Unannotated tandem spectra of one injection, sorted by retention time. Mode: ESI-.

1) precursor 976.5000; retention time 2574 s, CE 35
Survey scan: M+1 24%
m_z: [384.330, 402.308, 403.375, 405.319, 410.371, 428.455, 429.390, 512.388, 555.469, 556.710, 557.494, 569.210, 586.548, 589.472, 667.434, 668.496, 683.517, 684.517, 736.443, 737.532, 750.632, 751.556, 752.560, 766.453, 767.622, 794.451, 795.516, 796.918, 797.561, 845.263, 931.608, 932.588, 957.908, 958.622, 959.536, 966.700]
i: [5, 22, 4, 4, 3, 3, 4, 3, 8, 3, 10, 3, 5, 9, 55, 31, 7, 5, 15, 6, 18, 29, 7, 9, 5, 100, 44, 7, 4, 19, 3, 3, 16, 10, 3, 4]

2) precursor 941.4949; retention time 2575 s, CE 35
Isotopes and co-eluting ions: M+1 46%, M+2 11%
m_z: [323.297, 339.230, 454.208, 468.381, 486.306, 566.372, 582.376, 583.340, 600.450, 697.316, 744.574, 766.547, 810.465, 812.488, 905.699, 906.509, 923.516, 924.486]
i: [1, 2, 4, 15, 3, 1, 4, 2, 3, 2, 1, 2, 2, 4, 3, 6, 100, 9]

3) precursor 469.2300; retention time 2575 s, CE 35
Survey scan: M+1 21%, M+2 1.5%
m_z: [166.083, 197.101, 209.899, 227.085, 241.223, 338.124, 340.332, 407.307, 451.280]
i: [1, 1, 1, 17, 24, 4, 1, 3, 100]

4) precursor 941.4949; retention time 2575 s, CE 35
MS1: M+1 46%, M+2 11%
m_z: [323.330, 339.287, 340.293, 357.314, 454.266, 455.477, 468.309, 469.320, 486.395, 566.431, 582.383, 583.429, 600.415, 697.416, 766.575, 810.451, 812.546, 905.505, 906.473, 907.545, 923.513, 924.525, 925.579]
i: [1, 2, 2, 1, 4, 1, 16, 3, 2, 1, 3, 2, 3, 2, 2, 3, 3, 3, 7, 3, 100, 45, 3]

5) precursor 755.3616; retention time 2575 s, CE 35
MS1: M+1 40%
m_z: [340.308, 349.263, 513.405, 626.395, 711.490, 737.369]
i: [1, 9, 2, 100, 2, 1]

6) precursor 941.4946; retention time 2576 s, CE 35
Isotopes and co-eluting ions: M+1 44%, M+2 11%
m_z: [323.131, 339.341, 340.337, 357.238, 454.341, 468.334, 486.431, 566.366, 582.383, 600.376, 697.316, 748.480, 766.527, 792.428, 810.494, 812.573, 905.486, 906.467, 923.511, 924.457]
i: [2, 1, 1, 1, 3, 16, 2, 1, 2, 3, 2, 1, 2, 1, 3, 4, 2, 7, 100, 11]

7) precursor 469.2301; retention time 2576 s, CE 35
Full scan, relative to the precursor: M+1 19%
m_z: [197.081, 210.064, 227.164, 241.185, 323.072, 338.185, 340.276, 407.399, 451.271]
i: [2, 1, 19, 25, 1, 4, 1, 4, 100]

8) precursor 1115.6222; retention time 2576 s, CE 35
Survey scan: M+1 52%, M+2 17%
m_z: [436.293, 546.467, 564.436, 625.741, 626.539, 643.465, 657.625, 660.467, 729.603, 753.397, 754.484, 771.469, 772.380, 789.496, 851.464, 868.633, 869.535, 886.589, 908.529, 950.458, 1073.587, 1080.550, 1097.548, 1098.540]
i: [4, 3, 4, 1, 6, 16, 2, 3, 2, 2, 6, 100, 2, 10, 2, 2, 4, 4, 7, 6, 8, 3, 10, 20]

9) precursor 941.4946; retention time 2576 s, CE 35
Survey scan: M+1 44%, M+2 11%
m_z: [323.227, 339.394, 340.366, 454.395, 455.422, 468.357, 469.449, 486.417, 566.382, 582.424, 583.491, 600.374, 697.381, 766.520, 767.557, 792.499, 810.426, 811.495, 812.557, 813.541, 905.690, 906.549, 907.509, 923.575, 924.498, 925.540]
i: [1, 2, 2, 3, 1, 15, 3, 3, 1, 3, 2, 3, 2, 2, 1, 1, 3, 1, 3, 1, 3, 6, 3, 100, 49, 4]

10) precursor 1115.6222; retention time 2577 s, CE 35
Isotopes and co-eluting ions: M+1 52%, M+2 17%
m_z: [436.314, 546.521, 564.377, 565.357, 625.780, 626.485, 627.546, 643.484, 644.476, 657.460, 660.522, 661.543, 729.459, 753.554, 754.576, 755.550, 771.503, 772.489, 789.479, 790.406, 851.500, 869.438, 870.510, 886.520, 887.581, 908.484, 909.575, 950.470, 951.559, 1073.538, 1074.612, 1080.616, 1081.478, 1097.727, 1098.594, 1099.544]
i: [5, 2, 5, 1, 1, 5, 1, 17, 5, 1, 3, 1, 2, 2, 4, 1, 100, 33, 11, 4, 2, 6, 2, 4, 2, 7, 2, 5, 1, 8, 4, 3, 2, 14, 23, 10]

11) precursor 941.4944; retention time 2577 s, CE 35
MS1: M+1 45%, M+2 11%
m_z: [323.288, 339.331, 454.209, 468.291, 486.377, 566.383, 582.375, 583.291, 600.396, 697.459, 766.495, 792.326, 810.426, 812.580, 905.442, 906.530, 923.531, 924.567]
i: [1, 3, 4, 14, 2, 2, 2, 1, 3, 2, 2, 2, 3, 3, 2, 6, 100, 9]

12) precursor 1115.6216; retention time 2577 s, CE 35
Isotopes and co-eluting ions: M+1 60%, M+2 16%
m_z: [436.384, 471.275, 546.569, 564.414, 626.363, 643.490, 660.513, 729.553, 753.516, 754.561, 771.460, 789.528, 851.480, 868.661, 869.469, 886.545, 908.531, 950.503, 1073.659, 1079.576, 1080.603, 1097.715, 1098.663]
i: [4, 1, 3, 4, 6, 15, 4, 2, 2, 6, 100, 11, 2, 1, 4, 4, 6, 5, 8, 1, 3, 12, 16]

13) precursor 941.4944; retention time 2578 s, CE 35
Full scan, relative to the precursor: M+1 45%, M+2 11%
m_z: [323.325, 339.240, 340.371, 454.280, 455.372, 468.347, 469.411, 486.354, 566.346, 582.469, 583.405, 600.383, 697.357, 713.499, 766.471, 792.513, 810.472, 812.585, 813.566, 905.629, 906.505, 907.579, 923.560, 924.523, 925.539]
i: [2, 3, 2, 5, 1, 17, 3, 3, 1, 3, 2, 3, 2, 1, 2, 1, 3, 3, 1, 3, 6, 3, 100, 54, 5]

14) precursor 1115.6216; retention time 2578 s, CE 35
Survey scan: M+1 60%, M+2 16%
m_z: [436.391, 546.422, 564.344, 565.464, 626.416, 627.516, 643.437, 644.453, 657.572, 660.503, 729.437, 730.415, 754.480, 771.519, 772.514, 789.466, 790.423, 851.439, 852.571, 868.785, 869.502, 870.487, 886.562, 887.580, 908.614, 909.600, 950.483, 951.456, 1056.365, 1073.554, 1074.725, 1080.388, 1081.643, 1097.533, 1098.599, 1099.596]
i: [4, 3, 5, 2, 6, 1, 15, 6, 2, 4, 2, 1, 5, 100, 40, 14, 3, 3, 1, 2, 5, 2, 4, 2, 5, 2, 3, 2, 2, 6, 5, 3, 3, 11, 22, 11]

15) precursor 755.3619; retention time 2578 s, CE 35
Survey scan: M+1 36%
m_z: [340.313, 349.316, 513.437, 626.393, 711.405, 736.451, 737.356]
i: [1, 10, 2, 100, 1, 2, 1]

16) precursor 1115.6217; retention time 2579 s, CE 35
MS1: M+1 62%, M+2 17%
m_z: [436.260, 471.210, 546.486, 564.355, 568.435, 582.427, 626.363, 643.479, 657.626, 660.497, 729.617, 753.498, 754.508, 771.491, 772.418, 789.494, 851.421, 868.424, 869.488, 886.559, 908.504, 950.470, 1073.692, 1079.966, 1080.587, 1097.769, 1098.583]
i: [4, 1, 3, 4, 1, 1, 6, 14, 1, 4, 3, 2, 4, 100, 1, 12, 3, 1, 4, 4, 6, 5, 9, 2, 2, 12, 18]

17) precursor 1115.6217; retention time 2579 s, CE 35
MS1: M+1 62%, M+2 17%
m_z: [436.365, 546.405, 564.369, 625.832, 626.510, 627.476, 643.443, 644.457, 657.538, 660.479, 729.372, 753.298, 754.471, 755.623, 771.521, 772.497, 789.484, 790.535, 851.487, 852.511, 868.594, 869.486, 870.395, 886.506, 887.544, 908.566, 909.640, 950.483, 951.628, 1073.665, 1074.632, 1080.612, 1081.589, 1097.509, 1098.587, 1099.496]
i: [3, 3, 4, 1, 5, 1, 14, 4, 2, 5, 1, 1, 4, 2, 100, 33, 11, 3, 2, 2, 1, 4, 1, 4, 2, 5, 2, 6, 2, 6, 4, 2, 1, 9, 22, 8]

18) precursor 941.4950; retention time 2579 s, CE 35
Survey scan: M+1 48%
m_z: [340.275, 454.392, 455.359, 468.362, 469.379, 470.456, 486.385, 487.382, 583.449, 584.393, 601.472, 698.548, 767.509, 793.444, 811.467, 812.473, 813.493, 906.482, 907.507, 908.509, 924.515, 925.538, 926.481]
i: [2, 2, 2, 8, 9, 1, 1, 1, 2, 1, 2, 1, 2, 1, 2, 1, 2, 3, 6, 2, 100, 35, 3]

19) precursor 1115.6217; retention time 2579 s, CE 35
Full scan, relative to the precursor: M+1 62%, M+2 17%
m_z: [436.372, 437.482, 546.453, 547.426, 564.504, 565.527, 626.458, 627.423, 643.416, 644.551, 645.592, 661.480, 754.582, 755.473, 771.536, 772.507, 773.514, 789.543, 790.498, 791.581, 852.469, 869.415, 870.510, 886.481, 887.563, 908.719, 909.589, 951.553, 952.530, 1074.605, 1075.552, 1081.650, 1082.611, 1098.581, 1099.538, 1100.556]
i: [2, 2, 2, 2, 3, 3, 3, 5, 9, 12, 4, 4, 4, 5, 42, 100, 21, 4, 10, 2, 2, 2, 5, 2, 5, 2, 7, 6, 2, 9, 4, 3, 2, 13, 30, 9]

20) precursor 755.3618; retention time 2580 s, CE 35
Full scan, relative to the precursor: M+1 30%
m_z: [349.233, 513.223, 626.411, 711.535]
i: [9, 2, 100, 2]

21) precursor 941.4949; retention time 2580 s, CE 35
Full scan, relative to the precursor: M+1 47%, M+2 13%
m_z: [339.256, 340.373, 454.391, 455.337, 468.314, 469.315, 470.391, 486.432, 487.387, 582.389, 583.399, 584.451, 600.493, 601.470, 698.491, 767.644, 793.610, 811.502, 812.545, 813.507, 814.647, 906.720, 907.511, 908.458, 924.517, 925.515, 926.460]
i: [1, 1, 3, 3, 9, 10, 2, 1, 1, 1, 2, 2, 2, 2, 2, 1, 1, 3, 1, 2, 1, 3, 7, 2, 100, 60, 6]

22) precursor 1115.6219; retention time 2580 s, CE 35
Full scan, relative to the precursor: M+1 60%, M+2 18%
m_z: [436.325, 437.409, 546.370, 564.396, 565.368, 626.537, 627.479, 643.433, 644.459, 645.527, 661.550, 754.444, 755.480, 771.531, 772.516, 773.560, 789.630, 790.497, 791.570, 852.550, 869.520, 870.535, 886.487, 887.457, 908.607, 909.569, 950.635, 951.559, 1074.557, 1075.667, 1080.785, 1081.524, 1082.490, 1098.524, 1099.605, 1100.684]
i: [2, 2, 2, 4, 4, 4, 6, 8, 12, 2, 4, 4, 5, 45, 100, 25, 7, 9, 3, 2, 3, 5, 2, 5, 2, 6, 2, 6, 10, 4, 2, 3, 3, 15, 34, 10]

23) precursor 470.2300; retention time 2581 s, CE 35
m_z: [166.068, 194.099, 197.177, 227.104, 228.132, 241.141, 242.126, 338.163, 339.187, 407.283, 408.296, 451.297, 452.272]
i: [2, 1, 2, 22, 9, 30, 13, 4, 3, 2, 4, 87, 100]

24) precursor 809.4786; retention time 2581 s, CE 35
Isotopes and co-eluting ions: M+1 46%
m_z: [721.518, 765.449]
i: [7, 100]

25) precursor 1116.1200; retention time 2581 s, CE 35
m_z: [436.480, 546.437, 564.390, 626.454, 643.474, 644.504, 660.461, 729.462, 753.452, 754.476, 755.368, 771.509, 772.595, 789.557, 851.561, 868.732, 869.479, 885.851, 886.539, 908.513, 950.570, 1073.567, 1074.740, 1080.563, 1081.517, 1097.586, 1098.498, 1099.680]
i: [2, 3, 4, 4, 15, 1, 3, 2, 2, 5, 1, 100, 9, 10, 2, 2, 4, 2, 3, 6, 5, 8, 2, 2, 1, 10, 22, 3]

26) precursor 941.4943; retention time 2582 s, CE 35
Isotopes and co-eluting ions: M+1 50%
m_z: [339.265, 340.301, 454.404, 455.387, 468.362, 469.379, 470.453, 486.420, 487.360, 583.466, 600.479, 601.554, 698.581, 767.582, 811.521, 813.541, 906.539, 907.529, 908.494, 924.527, 925.528, 926.492]
i: [1, 2, 2, 3, 8, 8, 1, 1, 2, 3, 1, 2, 1, 2, 2, 2, 2, 7, 1, 100, 34, 3]

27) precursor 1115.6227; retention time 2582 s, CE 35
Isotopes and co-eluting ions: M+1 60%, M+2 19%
m_z: [436.333, 437.427, 547.427, 564.385, 565.365, 626.276, 627.423, 643.500, 644.555, 645.531, 660.541, 661.538, 754.523, 755.491, 771.656, 772.552, 773.508, 789.482, 790.504, 791.492, 869.478, 870.510, 871.426, 886.543, 887.507, 908.881, 909.632, 910.505, 951.589, 1074.574, 1075.638, 1081.624, 1082.532, 1098.596, 1099.573, 1100.572]
i: [2, 2, 3, 3, 3, 5, 6, 7, 12, 3, 2, 4, 4, 4, 54, 100, 20, 6, 11, 3, 3, 5, 3, 3, 4, 3, 4, 2, 6, 10, 2, 3, 2, 15, 29, 10]

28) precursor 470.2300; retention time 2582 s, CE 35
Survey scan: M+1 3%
m_z: [166.151, 183.122, 197.196, 227.134, 228.098, 241.142, 242.194, 323.132, 338.131, 339.193, 407.310, 408.445, 451.293, 452.292]
i: [2, 1, 1, 20, 8, 29, 15, 1, 4, 2, 3, 4, 87, 100]

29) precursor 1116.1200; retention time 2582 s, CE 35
m_z: [436.435, 471.381, 546.427, 564.464, 626.460, 643.457, 644.334, 657.559, 660.494, 729.529, 753.456, 754.464, 771.491, 772.559, 789.550, 851.453, 868.541, 869.506, 885.591, 886.524, 908.705, 950.545, 1073.629, 1079.549, 1080.594, 1097.597, 1098.563, 1099.558]
i: [3, 1, 3, 3, 7, 12, 1, 1, 4, 2, 1, 3, 100, 6, 11, 2, 1, 6, 1, 4, 5, 6, 8, 1, 3, 10, 21, 1]

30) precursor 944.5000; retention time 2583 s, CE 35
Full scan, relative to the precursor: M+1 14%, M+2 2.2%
m_z: [323.226, 339.316, 340.367, 341.314, 342.324, 454.232, 455.346, 456.468, 468.284, 469.312, 470.377, 471.424, 487.339, 488.322, 567.356, 568.452, 583.365, 584.342, 585.424, 601.339, 602.460, 681.523, 698.447, 768.557, 794.542, 812.454, 813.443, 814.622, 815.553, 907.516, 908.460, 909.602, 923.500, 925.530, 926.522, 927.485]
i: [1, 1, 1, 2, 1, 2, 3, 2, 5, 11, 7, 2, 1, 1, 1, 1, 2, 3, 1, 2, 2, 1, 1, 2, 1, 2, 2, 2, 1, 4, 8, 4, 2, 89, 100, 8]

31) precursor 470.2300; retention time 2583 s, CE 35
m_z: [166.027, 197.113, 227.146, 228.207, 241.160, 242.123, 338.161, 407.347, 451.296, 452.263]
i: [1, 1, 16, 3, 23, 4, 4, 3, 100, 31]

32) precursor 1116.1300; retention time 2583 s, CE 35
m_z: [436.365, 471.259, 546.537, 564.442, 624.551, 626.445, 643.427, 644.587, 657.437, 660.482, 729.581, 753.539, 754.460, 771.463, 772.588, 789.502, 851.471, 868.518, 869.504, 870.551, 885.330, 886.416, 908.509, 950.533, 1073.550, 1074.643, 1080.537, 1097.721, 1098.593, 1099.694]
i: [4, 1, 3, 5, 1, 6, 15, 2, 1, 5, 2, 2, 5, 100, 10, 11, 2, 2, 5, 1, 1, 3, 6, 6, 7, 1, 3, 11, 20, 4]

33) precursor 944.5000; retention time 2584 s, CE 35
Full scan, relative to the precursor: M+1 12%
m_z: [341.199, 454.259, 455.357, 456.404, 468.303, 469.349, 470.391, 471.294, 583.397, 584.375, 585.459, 601.395, 602.449, 699.500, 768.617, 794.480, 812.492, 813.504, 814.615, 907.499, 908.499, 909.542, 923.482, 925.524, 926.534, 927.457]
i: [1, 1, 2, 1, 6, 9, 5, 2, 2, 3, 2, 1, 2, 1, 1, 1, 2, 2, 3, 2, 7, 4, 1, 100, 69, 8]

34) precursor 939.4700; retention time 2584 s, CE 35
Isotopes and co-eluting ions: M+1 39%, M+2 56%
m_z: [355.161, 484.343, 547.396, 565.147, 666.774, 679.199, 693.500, 699.760, 705.713, 711.414, 712.378, 770.413, 790.643, 808.547, 895.886, 898.902, 904.586, 921.550, 922.991]
i: [2, 3, 2, 28, 7, 5, 10, 11, 4, 7, 3, 4, 5, 12, 3, 7, 6, 100, 4]

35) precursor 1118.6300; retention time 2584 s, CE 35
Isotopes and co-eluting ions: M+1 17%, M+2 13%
m_z: [436.231, 437.356, 564.312, 565.350, 566.498, 626.484, 627.469, 628.458, 643.481, 644.483, 645.495, 661.692, 662.610, 755.510, 756.504, 771.639, 772.550, 773.529, 774.507, 789.417, 790.656, 791.555, 870.509, 871.468, 887.553, 888.504, 909.619, 910.575, 951.743, 952.610, 1075.556, 1076.704, 1082.603, 1099.619, 1100.601, 1101.639]
i: [3, 2, 3, 3, 2, 2, 5, 4, 5, 12, 10, 3, 4, 4, 4, 25, 59, 100, 19, 3, 9, 11, 4, 6, 3, 3, 3, 6, 3, 6, 9, 3, 3, 16, 36, 10]

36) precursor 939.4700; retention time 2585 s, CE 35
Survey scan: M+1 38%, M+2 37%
m_z: [436.471, 455.958, 469.682, 470.293, 565.416, 679.293, 699.399, 780.636, 790.541, 808.632, 823.435, 872.561, 903.019, 921.528, 922.498]
i: [5, 5, 4, 11, 21, 10, 21, 12, 26, 36, 9, 3, 5, 100, 67]

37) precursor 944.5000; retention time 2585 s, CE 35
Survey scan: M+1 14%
m_z: [340.343, 341.350, 357.376, 454.374, 455.398, 456.252, 468.270, 469.391, 470.390, 471.490, 487.425, 488.353, 583.424, 584.429, 585.391, 602.487, 681.512, 698.331, 699.409, 811.461, 812.523, 813.577, 814.622, 907.457, 908.498, 909.577, 923.594, 925.545, 926.531, 927.526]
i: [2, 1, 1, 2, 2, 2, 5, 8, 6, 2, 1, 1, 1, 2, 1, 1, 1, 1, 2, 1, 3, 2, 2, 2, 7, 4, 1, 100, 61, 7]

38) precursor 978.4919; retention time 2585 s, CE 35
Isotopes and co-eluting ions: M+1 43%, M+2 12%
m_z: [321.280, 339.326, 436.216, 454.277, 505.350, 582.549, 651.412, 679.381, 697.408, 796.509, 802.510, 846.433, 863.534, 960.501, 961.463]
i: [1, 10, 6, 7, 5, 1, 3, 3, 8, 2, 5, 6, 36, 100, 23]

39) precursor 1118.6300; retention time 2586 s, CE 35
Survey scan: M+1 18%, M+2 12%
m_z: [564.438, 565.339, 566.444, 626.549, 627.449, 628.465, 643.481, 644.471, 645.476, 646.565, 661.497, 662.525, 755.519, 756.531, 771.540, 772.496, 773.513, 774.586, 789.462, 790.564, 791.582, 870.648, 871.529, 887.661, 888.536, 909.584, 910.539, 951.688, 952.570, 1075.581, 1076.738, 1082.599, 1083.620, 1099.580, 1100.567, 1101.635]
i: [3, 3, 3, 3, 6, 3, 5, 13, 9, 3, 4, 3, 6, 3, 25, 69, 100, 16, 3, 9, 9, 4, 6, 3, 4, 3, 8, 4, 9, 12, 4, 6, 4, 18, 41, 7]

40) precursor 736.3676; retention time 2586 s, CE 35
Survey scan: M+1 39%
m_z: [209.077, 217.065, 286.223, 291.078, 329.334, 330.338, 343.215, 347.395, 361.261, 405.315, 413.443, 426.455, 427.352, 428.396, 429.345, 444.423, 445.482, 472.380, 474.276, 484.413, 512.145, 518.396, 527.417, 555.376, 572.731, 589.495, 590.306, 595.444, 621.525, 630.402, 631.324, 647.537, 675.557, 692.492, 718.476, 719.570]
i: [12, 14, 4, 8, 2, 3, 3, 4, 23, 46, 2, 3, 3, 19, 5, 3, 3, 21, 2, 3, 48, 5, 40, 100, 3, 11, 2, 2, 2, 4, 2, 2, 7, 12, 4, 26]

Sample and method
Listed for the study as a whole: food metagenome, blank sample
Acquired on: LTQ-FT (Thermo Fisher Scientific)
This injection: food: Cheeses (processed); organism: food metagenome
Dataset: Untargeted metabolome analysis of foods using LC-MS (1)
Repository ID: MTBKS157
